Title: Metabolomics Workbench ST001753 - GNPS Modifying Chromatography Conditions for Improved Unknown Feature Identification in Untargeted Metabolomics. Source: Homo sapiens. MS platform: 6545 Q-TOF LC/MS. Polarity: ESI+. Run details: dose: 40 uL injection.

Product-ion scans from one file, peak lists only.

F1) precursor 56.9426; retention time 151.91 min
55.9347 100
56.0492 9
56.9415 27
56.9648 13
57.0623 1

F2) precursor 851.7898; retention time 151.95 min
551.5025 23
552.5048 48
553.5077 3
577.5181 47
578.5211 100
579.5235 8
851.7897 22

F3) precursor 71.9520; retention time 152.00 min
42.0340 2
44.0498 18
55.0549 2
55.9575 13
57.0574 7
70.0658 8
71.9518 100

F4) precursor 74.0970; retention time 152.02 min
44.0502 32
45.0578 6
46.0655 100
74.0963 22

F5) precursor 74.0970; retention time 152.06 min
44.0502 23
45.0578 6
46.0655 100
74.0964 23

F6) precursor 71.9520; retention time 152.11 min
41.0374 3
42.0342 24
44.0500 48
44.0747 1
55.0537 16
55.9348 6
55.9570 26
57.0563 23
70.0666 9
71.9516 100

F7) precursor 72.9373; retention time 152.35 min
43.0193 9
44.0124 3
44.0504 10
44.9978 7
45.0339 30
55.9345 82
56.0488 6
58.0538 4
72.9372 100

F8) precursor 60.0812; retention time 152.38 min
43.0179 9
44.0500 100
45.0580 38
60.0812 16

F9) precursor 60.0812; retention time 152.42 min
43.0179 14
43.0280 6
44.0501 100
45.0580 62
60.0808 18

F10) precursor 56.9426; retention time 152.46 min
55.9348 100
56.0495 23
56.2599 4
56.2750 1
56.9340 6
56.9422 30
56.9656 12
56.9895 1
57.0867 1

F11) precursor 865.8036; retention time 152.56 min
98.0959 4
202.2122 1
323.1863 4
370.9062 1
443.9112 3
551.4988 6
552.5045 3
553.5188 2
562.5157 3
569.0704 3
577.4481 4
577.5270 2
578.5202 8
579.5175 3
591.4877 3
593.5104 3
594.7814 3
637.1080 1
650.3880 2
797.3923 1
806.5253 3
818.1684 1
818.3058 1
820.8777 1
829.6081 1
834.3917 5
865.8001 100

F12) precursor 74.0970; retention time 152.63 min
44.0501 29
45.0580 7
46.0656 100
74.0966 20

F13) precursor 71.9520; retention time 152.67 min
41.0397 3
42.0341 4
43.0534 3
44.0498 20
44.0725 1
44.8402 1
55.3910 1
55.9332 1
55.9573 1
56.0484 2
58.0656 3
58.6911 2
70.0657 4
71.9517 100

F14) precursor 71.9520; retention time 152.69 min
40.0432 1
42.0333 10
44.0500 42
55.9338 4
55.9565 4
56.0486 4
57.0559 4
71.9514 100

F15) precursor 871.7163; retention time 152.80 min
121.0515 1
181.9165 1
480.0454 1
708.7903 1
757.9222 1
841.3596 1
853.7470 1
871.7164 100

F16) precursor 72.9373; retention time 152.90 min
41.0382 1
43.0177 8
44.0136 10
44.0494 7
45.0341 13
55.9348 73
57.0579 2
72.9372 100

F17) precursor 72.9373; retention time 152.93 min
42.0336 5
44.0489 5
45.0338 13
55.9346 100
57.0525 2
72.9367 99

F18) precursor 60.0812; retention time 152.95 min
44.0501 100
45.0580 24
60.0809 10

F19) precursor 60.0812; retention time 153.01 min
43.0184 15
44.0500 100
45.0577 34
60.0812 17

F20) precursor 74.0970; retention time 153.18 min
44.0499 25
45.0579 5
46.0655 100
74.0965 16

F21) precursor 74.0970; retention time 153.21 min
44.0502 26
45.0577 5
46.0655 100
74.0966 14

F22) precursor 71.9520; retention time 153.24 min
40.0920 1
42.0335 28
43.9503 1
44.0500 35
44.1422 2
53.9644 3
55.9333 2
55.9572 24
56.0512 6
57.0560 6
57.3313 2
70.0636 10
71.9519 100

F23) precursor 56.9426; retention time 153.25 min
55.9344 100
55.9859 1
56.0498 10
56.9420 33
56.9646 13
57.2918 1

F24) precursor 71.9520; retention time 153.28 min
41.0395 11
42.0347 11
44.0503 33
45.0540 3
46.0638 2
55.9338 4
55.9575 9
57.0560 5
70.0631 3
71.9517 100

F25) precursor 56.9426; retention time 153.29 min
41.0251 5
41.0388 12
56.9430 100

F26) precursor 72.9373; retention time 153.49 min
43.0179 10
44.0499 5
45.0345 14
55.9347 60
71.0682 2
72.9372 100

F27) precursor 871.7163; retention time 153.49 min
71.1031 1
90.9758 2
121.1003 1
575.4862 1
592.5181 1
601.5112 1
603.5237 1
650.5120 1
735.6209 1
735.6829 1
796.6957 1
811.5262 1
830.5115 1
871.7139 100

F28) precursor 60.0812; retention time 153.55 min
42.0333 2
43.0190 9
44.0502 100
45.0220 2
45.0576 29
60.0810 22

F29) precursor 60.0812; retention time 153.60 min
43.0185 4
43.0295 5
44.0499 100
45.0577 19
60.0812 21

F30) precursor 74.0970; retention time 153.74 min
42.0340 3
44.0501 21
45.0576 5
46.0655 100
74.0966 16
